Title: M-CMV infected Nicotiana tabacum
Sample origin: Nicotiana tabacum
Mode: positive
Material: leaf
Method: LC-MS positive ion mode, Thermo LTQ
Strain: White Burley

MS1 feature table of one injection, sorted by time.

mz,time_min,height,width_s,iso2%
332.2,5.47,1.5e4,2,-
317.4,5.48,3.8e4,5,-
582.7,5.48,1.4e4,2,-
303.4,5.48,5.1e4,2,-
321.4,5.48,4.0e4,2,-
397.5,5.48,1.1e4,2,-
634.6,5.49,3.8e4,2,-
577.6,5.49,3.4e4,2,-
95.3,5.49,2.0e4,6,-
390.9,5.49,1.9e4,4,-
314.4,5.49,1.9e4,2,-
233.3,5.49,1.7e4,2,-
684.7,5.49,1.7e4,6,-
890.5,5.50,3.0e4,4,-
315.6,5.50,2.6e4,5,-
338.4,5.50,1.5e4,3,-
927.4,5.50,1.3e4,6,-
695.9,5.50,1.1e4,2,-
597.7,5.50,1.1e4,5,-
815.7,5.50,2.4e4,4,-
775.9,5.50,2.4e4,5,-
777.6,5.50,2.3e4,4,-
812.8,5.50,1.6e4,5,-
811.2,5.50,1.3e4,4,-
859.9,5.50,1.1e4,4,-
855.8,5.50,1.1e4,7,-
318.3,5.51,6.2e4,4,-
542.6,5.51,3.8e4,2,-
793.0,5.51,3.1e4,2,-
937.1,5.51,2.9e4,3,-
840.8,5.51,1.7e4,2,-
611.4,5.51,1.4e4,2,-
646.3,5.51,1.4e4,4,-
791.9,5.51,1.3e4,4,-
659.7,5.52,5.7e4,1,-
554.0,5.52,4.4e4,2,-
867.3,5.52,3.5e4,3,-
745.9,5.52,3.4e4,3,-
678.6,5.52,2.7e4,3,-
478.4,5.52,2.6e4,2,-
784.5,5.52,1.8e4,4,-
384.4,5.52,1.6e4,3,-
881.1,5.52,1.5e4,5,-
651.9,5.52,1.5e4,2,-
898.6,5.52,1.4e4,4,-
951.9,5.52,1.3e4,7,-
901.7,5.52,1.3e4,7,-
310.4,5.52,1.3e4,5,-
836.7,5.52,1.2e4,4,-
723.8,5.53,2.6e4,2,-
957.8,5.53,2.4e4,3,-
427.3,5.53,2.0e4,3,-
601.6,5.53,1.8e4,2,-
778.4,5.53,1.7e4,4,-
385.5,5.53,1.6e4,2,-
922.0,5.53,1.2e4,2,-
740.0,5.53,1.1e4,3,-
781.9,5.53,5.2e4,2,-
323.5,5.53,4.8e4,4,-
306.3,5.53,4.4e4,2,-
426.3,5.53,2.6e4,4,-
546.5,5.53,2.3e4,2,-
328.3,5.53,2.3e4,6,-
590.7,5.53,2.1e4,2,-
307.4,5.53,2.0e4,2,-
672.6,5.53,1.9e4,2,-
928.0,5.53,1.7e4,3,-
337.6,5.53,1.6e4,4,-
428.4,5.53,1.4e4,5,-
642.9,5.53,1.2e4,3,-
618.7,5.53,1.1e4,5,-
980.1,5.53,1.1e4,3,-
445.5,5.54,2.9e4,2,-
336.4,5.54,2.9e4,8,-
928.5,5.54,2.7e4,3,-
502.5,5.54,2.4e4,2,-
847.8,5.54,1.9e4,4,-
458.4,5.54,1.6e4,4,-
840.4,5.54,1.4e4,5,-
730.8,5.54,1.3e4,11,-
413.3,5.54,1.2e4,4,-
507.6,5.54,1.2e4,2,-
846.4,5.54,1.1e4,2,-
371.4,5.55,1.8e4,3,-
552.6,5.55,1.3e4,3,-
892.4,5.55,1.1e4,4,-
585.0,5.55,5.9e4,3,-
746.5,5.55,3.2e4,2,-
748.5,5.55,2.8e4,2,-
914.5,5.55,1.9e4,5,-
567.7,5.55,1.2e4,5,-
418.5,5.55,1.1e4,7,-
352.6,5.57,3.5e4,2,-
353.6,5.57,1.6e4,3,-
370.3,5.57,5.9e4,2,-
837.4,5.57,5.6e4,4,-
316.3,5.57,4.3e4,2,-
375.6,5.57,2.8e4,2,-
570.7,5.57,2.7e4,2,-
912.2,5.57,1.5e4,3,-
